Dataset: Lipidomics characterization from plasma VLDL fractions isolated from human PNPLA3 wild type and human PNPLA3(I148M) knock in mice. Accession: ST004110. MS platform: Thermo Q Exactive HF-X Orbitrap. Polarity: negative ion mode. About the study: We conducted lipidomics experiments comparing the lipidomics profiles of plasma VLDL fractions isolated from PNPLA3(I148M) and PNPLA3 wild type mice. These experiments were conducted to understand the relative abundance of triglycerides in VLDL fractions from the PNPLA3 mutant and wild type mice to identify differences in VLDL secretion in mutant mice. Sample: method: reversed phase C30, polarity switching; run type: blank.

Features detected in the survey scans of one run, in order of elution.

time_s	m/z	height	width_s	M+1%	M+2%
735	756.9459	7.5e4	18	-	-
735	455.4110	6.7e4	4	-	-
735	301.5265	6.6e4	32	-	-
735	249.1162	9.9e4	15	-	-
735	250.9804	9.0e4	45	-	-
735	248.9281	6.7e4	10	-	-
735	443.1511	6.6e4	15	-	-
736	701.5853	6.4e4	18	-	-
736	300.0816	4.9e4	10	-	-
737	500.9069	6.8e4	22	-	-
737	616.8702	6.8e4	18	-	-
738	778.6384	1.2e5	18	-	-
738	294.9536	8.6e4	6	-	-
738	249.2142	7.5e4	11	-	-
738	303.9140	6.7e4	6	-	-
738	711.6540	6.3e4	14	-	-
740	249.9639	1.2e5	27	-	-
740	285.9093	6.2e4	7	-	-
740	278.1109	5.4e4	4	-	-
742	554.8738	9.3e4	58	-	-
742	568.8926	9.1e4	32	-	-
742	484.9547	8.7e4	12	-	-
742	624.8597	7.1e4	24	-	-
742	735.5824	6.9e4	14	-	-
742	397.3690	6.7e4	15	-	-
743	688.9581	7.4e4	8	-	-
743	602.8534	4.7e4	10	-	-
744	243.0605	8.1e4	35	-	-
744	414.1248	6.7e4	21	-	-
744	200.9189	4.9e4	4	-	-
746	249.9638	1.1e5	4	-	-
746	330.1119	1.1e5	32	-	-
746	582.8815	8.8e4	29	-	-
747	642.8077	5.6e4	9	-	-
748	840.9465	6.0e4	11	-	-
749	399.9599	6.6e4	11	-	-
749	640.8100	6.5e4	37	-	-
750	838.9484	1.3e5	24	-	-
750	249.1190	1.1e5	30	-	-
750	658.8200	6.7e4	8	-	-
751	550.9448	5.7e4	16	-	-
753	224.9086	1.3e5	43	-	-
754	325.1844	8.1e4	15	-	-
754	514.9211	5.7e4	4	-	-
755	362.8760	8.6e4	37	-	-
755	568.8929	7.2e4	12	-	-
755	249.2141	6.7e4	12	-	-
755	285.9091	6.4e4	17	-	-
756	362.9413	9.1e4	35	-	-
756	259.9358	7.3e4	13	-	-
757	372.1271	8.8e4	35	-	-
759	248.8278	1.0e5	13	-	-
759	701.5850	7.7e4	7	-	-
759	218.0780	7.3e4	8	-	-
759	249.9639	1.1e5	23	-	-
759	294.9538	9.3e4	15	-	-
759	346.9973	7.3e4	25	-	-
759	371.9015	6.7e4	5	-	-
759	840.9461	5.3e4	9	-	-
760	248.7296	1.2e5	20	-	-
760	250.1590	1.1e5	10	-	-
760	540.8579	1.1e5	52	-	-
760	247.7959	9.3e4	10	-	-
760	219.0984	7.8e4	8	-	-
761	467.4484	8.2e4	8	-	-
761	735.5819	7.2e4	15	-	-
761	202.9179	6.5e4	9	-	-
761	500.9059	4.4e4	11	-	-
762	230.0414	6.9e4	23	-	-
763	334.0264	6.7e4	23	-	-
764	649.5534	1.2e5	27	42	-
764	311.1689	6.7e4	7	-	-
764	299.9194	6.2e4	6	-	-
764	458.8948	5.1e4	12	-	-
765	484.9550	8.2e4	16	-	-
765	325.1843	8.0e4	22	-	-
765	582.9079	7.1e4	10	-	-
766	267.0678	9.1e4	20	-	-
766	346.9972	8.7e4	14	-	-
766	443.1510	8.1e4	7	-	-
766	582.8813	8.0e4	16	-	-
766	550.8805	7.4e4	28	-	-
767	536.9292	1.1e5	95	-	-
768	446.9062	1.6e5	19	-	-
768	425.4002	6.8e4	5	-	-
769	624.8592	8.6e4	65	-	-
769	455.4110	8.3e4	35	-	-
769	610.8426	7.2e4	21	-	-
770	562.8742	1.4e5	10	-	-
770	568.8930	1.1e5	13	-	-
770	303.9139	9.5e4	26	-	-
771	411.3850	8.1e4	22	-	-
771	253.1443	6.7e4	9	-	-
772	287.0987	7.6e4	26	-	-
772	482.9577	5.6e4	7	-	-
773	248.9367	1.6e5	21	-	-
773	248.9326	1.2e5	6	-	-
773	467.4472	7.2e4	5	-	-
773	550.9446	6.7e4	11	-	-
773	701.5853	6.4e4	4	-	-
